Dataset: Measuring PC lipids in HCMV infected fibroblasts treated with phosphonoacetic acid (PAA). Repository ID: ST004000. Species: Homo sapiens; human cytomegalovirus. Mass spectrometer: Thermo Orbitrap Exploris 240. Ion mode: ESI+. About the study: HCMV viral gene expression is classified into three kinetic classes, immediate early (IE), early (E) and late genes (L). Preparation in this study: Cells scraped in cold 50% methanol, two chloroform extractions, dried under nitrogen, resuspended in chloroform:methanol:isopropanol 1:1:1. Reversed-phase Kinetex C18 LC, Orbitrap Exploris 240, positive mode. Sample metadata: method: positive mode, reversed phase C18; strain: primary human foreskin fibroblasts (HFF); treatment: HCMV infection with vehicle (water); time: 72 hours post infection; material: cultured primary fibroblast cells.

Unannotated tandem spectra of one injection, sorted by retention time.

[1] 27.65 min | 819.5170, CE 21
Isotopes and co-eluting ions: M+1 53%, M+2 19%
(171.909,76) (223.944,82) (250.870,87) (787.578,100)

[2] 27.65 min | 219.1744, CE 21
(57.934,2) (59.955,2) (65.081,2) (132.100,2) (219.174,100)

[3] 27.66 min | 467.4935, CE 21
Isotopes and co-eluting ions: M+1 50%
(51.980,60) (55.084,58) (65.092,86) (68.001,65) (102.128,100) (323.212,72) (366.373,75) (461.860,67)

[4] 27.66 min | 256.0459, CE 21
(88.076,10) (194.009,60) (256.046,100)

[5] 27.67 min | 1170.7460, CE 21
(145.908,23) (203.085,100) (204.188,23) (219.176,21) (237.112,91) (293.175,87) (369.751,22) (394.273,27) (424.736,24) (601.324,22) (622.617,23) (820.475,31) (1137.029,25) (1154.723,25)

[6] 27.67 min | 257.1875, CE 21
(78.990,2) (102.130,2) (125.963,2) (127.861,2) (149.181,2) (154.985,2) (195.013,3) (196.005,3) (257.188,100)

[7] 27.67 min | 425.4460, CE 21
(77.898,9) (144.144,10) (158.964,100) (169.201,10) (218.885,10) (288.922,18) (313.215,13) (366.372,13) (369.278,16)

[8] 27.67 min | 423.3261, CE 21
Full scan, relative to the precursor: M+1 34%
(50.059,3) (84.097,3) (114.990,3) (129.946,3) (174.955,3) (202.090,5) (292.825,3) (336.331,4) (423.326,100)

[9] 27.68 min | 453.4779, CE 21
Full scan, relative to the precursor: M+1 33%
(51.928,41) (60.081,100) (61.084,48) (62.906,44) (88.112,57) (143.092,41) (176.225,39) (247.935,46) (251.087,43) (259.708,41)

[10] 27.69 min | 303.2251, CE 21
(56.982,15) (74.071,15) (102.128,100)

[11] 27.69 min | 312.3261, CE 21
(56.999,3) (61.921,3) (82.939,3) (94.947,3) (103.116,3) (147.050,3) (312.326,100)

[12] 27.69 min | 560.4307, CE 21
(158.964,100) (288.923,28) (493.707,21)

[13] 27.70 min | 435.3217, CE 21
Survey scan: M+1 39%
(99.008,83) (141.882,100) (405.939,98) (435.323,96)

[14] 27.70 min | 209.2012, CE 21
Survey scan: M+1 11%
(127.123,1) (149.023,6) (167.034,1) (209.201,100)

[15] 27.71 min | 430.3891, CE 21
(56.921,5) (60.081,13) (64.977,10) (98.984,9) (116.069,5) (158.964,100) (208.954,7) (224.854,5) (230.894,5) (311.294,6) (339.334,6) (360.029,6) (368.777,5) (430.388,16)

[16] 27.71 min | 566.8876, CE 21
(101.873,31) (158.964,100) (225.041,36) (237.081,42) (263.262,34) (281.042,36) (344.389,34) (430.913,45)

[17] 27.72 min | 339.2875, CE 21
(86.966,3) (202.836,3) (206.915,3) (257.267,8) (339.288,100)

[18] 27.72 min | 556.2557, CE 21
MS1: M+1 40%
(149.023,100) (206.962,51) (271.901,51) (278.103,61) (279.106,51) (311.306,55) (408.449,58)

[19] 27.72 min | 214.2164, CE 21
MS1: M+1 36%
(141.000,4) (154.159,32) (158.027,10) (160.172,2) (185.865,2) (203.085,15) (214.217,100)

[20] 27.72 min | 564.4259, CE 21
(176.891,53) (202.090,100) (210.878,61) (350.406,57) (364.263,69) (364.292,67)

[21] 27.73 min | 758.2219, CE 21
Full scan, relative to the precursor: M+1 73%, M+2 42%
(149.045,10) (184.074,6) (221.084,6) (225.043,5) (239.095,5) (281.052,14) (299.061,25) (341.018,5) (355.070,10) (359.029,8) (415.037,11) (429.089,12) (503.108,8) (758.222,100)

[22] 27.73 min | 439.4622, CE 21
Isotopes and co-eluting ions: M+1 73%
(102.878,86) (128.110,90) (162.087,83) (250.821,86) (341.669,82) (352.209,100) (407.068,87)

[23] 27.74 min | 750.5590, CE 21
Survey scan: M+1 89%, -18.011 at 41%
(88.112,100) (110.127,9) (170.150,10) (280.171,9) (686.803,10) (750.562,62)

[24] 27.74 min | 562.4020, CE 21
(60.899,17) (74.108,19) (88.112,67) (192.018,16) (203.086,100) (562.402,48)

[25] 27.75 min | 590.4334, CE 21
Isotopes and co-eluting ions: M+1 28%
(74.924,11) (82.925,11) (102.128,100) (316.907,12) (363.119,14) (473.683,13) (537.984,12)

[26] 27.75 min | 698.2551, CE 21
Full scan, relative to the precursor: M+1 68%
(109.150,17) (207.930,16) (221.085,41) (225.043,29) (239.095,19) (295.103,34) (336.302,18) (369.121,30) (548.072,18) (583.561,18) (641.049,19) (654.532,20) (674.166,21) (698.256,100)

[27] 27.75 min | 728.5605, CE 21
(159.865,59) (220.957,46) (294.368,48) (338.285,100) (488.681,47)

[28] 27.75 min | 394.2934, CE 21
(116.146,82) (149.024,100) (151.028,83) (164.908,61) (269.143,73)

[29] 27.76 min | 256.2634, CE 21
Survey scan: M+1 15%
(194.009,4) (256.263,100)

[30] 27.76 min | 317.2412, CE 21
(102.128,100) (186.105,26) (202.090,46) (220.775,30)

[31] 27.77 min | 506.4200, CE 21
(88.112,100) (116.107,45) (149.189,32) (424.824,33)

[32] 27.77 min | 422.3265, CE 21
(107.040,55) (133.135,57) (140.126,53) (149.024,100) (172.069,65) (412.985,56)

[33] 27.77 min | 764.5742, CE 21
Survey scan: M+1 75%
(102.128,100) (158.964,15) (492.882,12) (628.857,12) (688.602,6) (688.683,8) (764.573,25)

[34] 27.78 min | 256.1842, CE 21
(194.009,9) (256.184,100)

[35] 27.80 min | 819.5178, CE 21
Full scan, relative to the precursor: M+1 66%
(140.057,21) (153.898,17) (190.826,15) (203.085,100) (351.294,16)

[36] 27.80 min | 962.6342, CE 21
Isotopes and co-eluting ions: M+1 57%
(203.085,13) (219.174,9) (443.170,47) (499.232,9) (555.297,13) (563.227,11) (591.222,13) (591.548,3) (609.233,33) (647.280,3) (665.295,3) (667.418,5) (721.370,3) (962.635,100)

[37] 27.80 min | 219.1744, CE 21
(54.056,2) (90.954,2) (98.855,2) (110.921,2) (119.040,2) (144.045,2) (219.174,100)

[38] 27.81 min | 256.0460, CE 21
(88.076,8) (194.009,51) (256.046,100)

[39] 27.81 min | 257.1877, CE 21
(56.053,2) (57.940,2) (89.027,2) (157.171,2) (195.012,6) (202.089,4) (208.922,2) (257.187,100)

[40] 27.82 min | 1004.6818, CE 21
(122.014,9) (168.190,8) (186.857,8) (284.867,9) (288.141,8) (302.164,9) (1004.682,100)

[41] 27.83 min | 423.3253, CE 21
(84.959,2) (203.085,13) (239.840,2) (243.975,2) (423.326,100)

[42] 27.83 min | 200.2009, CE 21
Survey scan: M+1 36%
(74.097,1) (140.143,35) (200.201,100)

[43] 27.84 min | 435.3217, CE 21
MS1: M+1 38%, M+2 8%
(56.021,81) (58.029,84) (65.957,89) (161.019,100) (175.991,94) (212.229,96) (377.725,100)

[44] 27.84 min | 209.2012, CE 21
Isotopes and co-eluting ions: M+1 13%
(149.023,5) (167.033,1) (203.087,2) (209.201,100)

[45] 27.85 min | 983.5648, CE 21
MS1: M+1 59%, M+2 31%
(257.959,100) (283.099,74) (445.440,88) (612.593,81) (638.659,83) (645.975,90) (722.071,74) (775.433,93)

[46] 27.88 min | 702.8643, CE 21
(74.898,20) (88.103,18) (176.225,21) (184.074,27) (196.889,20) (203.085,100) (636.746,24)

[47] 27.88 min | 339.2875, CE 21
(216.749,5) (233.894,5) (257.267,10) (279.137,6) (322.318,7) (339.288,100)

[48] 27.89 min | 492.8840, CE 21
(85.101,4) (102.128,100) (103.131,4) (158.964,3) (203.085,7)

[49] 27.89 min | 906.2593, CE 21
(101.987,17) (340.271,17) (355.070,56) (359.029,40) (415.004,18) (573.763,19) (625.135,22) (689.190,20) (776.787,19) (906.256,100)

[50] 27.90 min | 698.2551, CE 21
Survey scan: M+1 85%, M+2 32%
(93.037,18) (149.045,24) (175.841,19) (221.084,40) (225.043,20) (239.096,36) (295.103,57) (369.121,29) (518.825,20) (691.435,21) (698.255,100)

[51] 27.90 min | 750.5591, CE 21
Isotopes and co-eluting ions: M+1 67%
(88.112,100) (200.057,29) (290.962,34) (313.198,29) (750.560,65)

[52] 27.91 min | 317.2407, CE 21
(96.124,16) (102.128,100) (119.901,16) (138.971,20) (172.977,14) (187.943,16) (203.085,97)

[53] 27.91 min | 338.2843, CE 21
(64.043,3) (84.995,2) (230.887,3) (256.264,19) (303.303,4) (321.315,5) (338.285,100)

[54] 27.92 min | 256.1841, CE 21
(194.009,13) (256.184,100)

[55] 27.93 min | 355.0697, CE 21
(69.903,5) (73.047,13) (96.953,6) (123.023,5) (214.935,6) (265.299,6) (285.010,15) (355.070,100)

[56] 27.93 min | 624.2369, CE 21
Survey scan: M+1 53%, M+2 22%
(66.994,49) (220.942,51) (221.085,87) (225.044,57) (236.793,46) (281.052,58) (295.104,63) (369.122,64) (624.236,100)

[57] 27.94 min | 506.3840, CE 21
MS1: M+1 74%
(203.085,100) (250.027,14) (271.986,16) (360.739,15) (488.189,14)

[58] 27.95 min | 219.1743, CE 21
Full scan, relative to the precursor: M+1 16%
(51.041,3) (111.954,3) (123.127,3) (170.791,3) (219.174,100)

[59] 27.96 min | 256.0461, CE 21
(88.076,8) (125.108,6) (194.009,79) (203.085,17) (256.046,100)

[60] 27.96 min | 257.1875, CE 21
(189.229,3) (195.013,6) (257.188,100)

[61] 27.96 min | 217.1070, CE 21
(80.948,7) (133.151,6) (155.070,15) (157.964,6) (173.081,20) (199.188,5) (203.085,12) (217.107,100)

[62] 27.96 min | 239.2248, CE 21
(58.973,31) (81.028,31) (102.128,100) (133.086,33) (138.112,30) (198.961,30) (203.086,32)

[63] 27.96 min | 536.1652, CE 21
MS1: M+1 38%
(91.116,46) (209.170,38) (281.051,50) (299.062,51) (306.119,43) (496.506,50) (536.166,100)

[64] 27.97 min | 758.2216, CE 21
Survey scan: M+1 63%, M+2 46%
(149.045,10) (221.084,7) (225.043,4) (239.095,7) (281.052,9) (299.062,26) (341.018,7) (344.979,3) (355.070,11) (359.029,12) (415.036,13) (429.088,12) (503.107,9) (758.221,100)

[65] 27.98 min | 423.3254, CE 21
(60.056,12) (85.068,14) (87.988,12) (161.153,12) (318.926,12) (368.131,12) (384.768,12) (404.883,12) (423.325,100)

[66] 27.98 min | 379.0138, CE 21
(69.098,76) (203.085,100) (337.975,97) (379.013,78)

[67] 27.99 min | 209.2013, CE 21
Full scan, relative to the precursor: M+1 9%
(61.038,1) (62.948,1) (110.120,1) (149.023,5) (199.116,1) (209.201,100)

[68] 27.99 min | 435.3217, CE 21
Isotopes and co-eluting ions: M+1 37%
(51.804,73) (51.835,75) (54.058,75) (66.340,83) (73.852,100) (75.731,69) (92.599,70) (99.411,81) (106.805,74) (110.277,73) (160.932,76) (170.712,73) (189.247,77) (314.298,75)

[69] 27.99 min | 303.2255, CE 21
(70.876,26) (72.887,23) (80.948,25) (102.128,100) (203.085,47) (226.792,34) (249.992,25) (292.830,24) (294.781,24)

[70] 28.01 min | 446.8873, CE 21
(110.851,14) (127.921,17) (149.024,44) (174.939,18) (203.085,100) (208.996,16) (235.996,15) (245.008,16) (408.774,18) (415.399,17) (444.907,17)

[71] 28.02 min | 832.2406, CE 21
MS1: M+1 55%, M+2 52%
(221.085,13) (239.094,10) (281.052,9) (299.062,16) (355.070,54) (359.026,6) (415.036,9) (429.089,5) (529.039,4) (583.445,5) (613.487,5) (647.918,4) (793.646,5) (832.240,100)

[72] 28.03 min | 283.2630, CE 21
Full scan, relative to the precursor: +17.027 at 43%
(210.268,21) (283.263,100)

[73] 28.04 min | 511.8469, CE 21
(263.141,93) (299.301,100) (382.463,94) (456.918,99)

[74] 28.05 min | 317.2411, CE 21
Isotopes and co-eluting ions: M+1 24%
(102.128,100) (116.095,20) (139.157,22) (202.090,32) (258.061,24)

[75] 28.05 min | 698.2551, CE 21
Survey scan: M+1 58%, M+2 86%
(82.904,18) (88.952,16) (153.071,15) (166.952,16) (221.084,32) (225.044,30) (286.003,16) (295.103,29) (299.061,22) (369.121,44) (517.541,15) (698.256,100)

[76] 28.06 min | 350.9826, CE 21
(124.836,21) (166.088,23) (203.085,100) (209.936,22) (291.933,37) (309.944,57)

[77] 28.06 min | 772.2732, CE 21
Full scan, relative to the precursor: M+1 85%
(119.063,45) (217.237,49) (241.977,43) (249.828,43) (256.097,53) (491.881,42) (772.272,100)

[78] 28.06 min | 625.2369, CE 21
(69.937,51) (197.851,53) (248.221,58) (394.408,52) (448.551,48) (517.162,51) (552.815,52) (625.239,100)

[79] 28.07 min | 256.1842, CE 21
(194.009,13) (256.184,100)

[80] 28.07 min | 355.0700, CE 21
(73.047,18) (129.023,5) (199.121,5) (285.010,21) (298.295,5) (355.070,100)

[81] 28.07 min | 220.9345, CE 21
(51.990,26) (59.013,29) (87.024,32) (90.977,100) (139.895,30) (195.120,29) (195.132,30) (195.987,27) (199.937,27)

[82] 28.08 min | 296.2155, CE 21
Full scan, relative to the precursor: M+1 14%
(90.977,14) (125.107,18) (207.185,41) (296.215,100)

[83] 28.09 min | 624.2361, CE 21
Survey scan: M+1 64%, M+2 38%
(75.038,22) (128.843,24) (163.212,22) (202.078,100) (239.095,49) (279.347,20) (299.063,25) (340.418,20) (624.233,63)

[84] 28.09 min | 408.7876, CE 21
(116.906,41) (154.880,37) (181.992,38) (203.103,45) (257.179,33) (272.770,33) (306.034,36) (318.793,100) (336.804,40) (392.393,39)

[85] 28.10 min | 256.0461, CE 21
(69.978,4) (88.076,7) (88.874,4) (194.009,60) (202.078,23) (256.046,100)

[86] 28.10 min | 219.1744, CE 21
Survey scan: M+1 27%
(54.073,5) (57.980,5) (65.005,5) (67.965,5) (89.996,4) (202.077,30) (219.174,100)

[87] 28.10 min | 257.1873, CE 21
(63.999,5) (132.857,5) (169.099,5) (195.012,6) (202.078,41) (257.188,100)

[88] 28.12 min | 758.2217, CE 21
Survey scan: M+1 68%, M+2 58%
(149.045,9) (202.078,13) (221.084,8) (239.095,7) (281.051,13) (285.009,4) (299.061,27) (341.018,6) (355.069,12) (359.029,11) (415.037,12) (429.088,12) (503.106,13) (758.221,100)

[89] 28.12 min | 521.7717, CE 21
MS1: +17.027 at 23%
(56.952,14) (91.981,13) (202.078,100) (203.085,15) (274.014,14) (396.190,17) (426.933,14) (518.619,15)

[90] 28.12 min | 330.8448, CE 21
(68.878,18) (124.038,18) (154.063,21) (202.077,100) (203.084,20) (251.804,19) (330.845,29)

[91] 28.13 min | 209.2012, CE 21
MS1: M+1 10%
(74.917,1) (110.890,1) (144.021,1) (149.024,2) (159.817,1) (209.201,100)
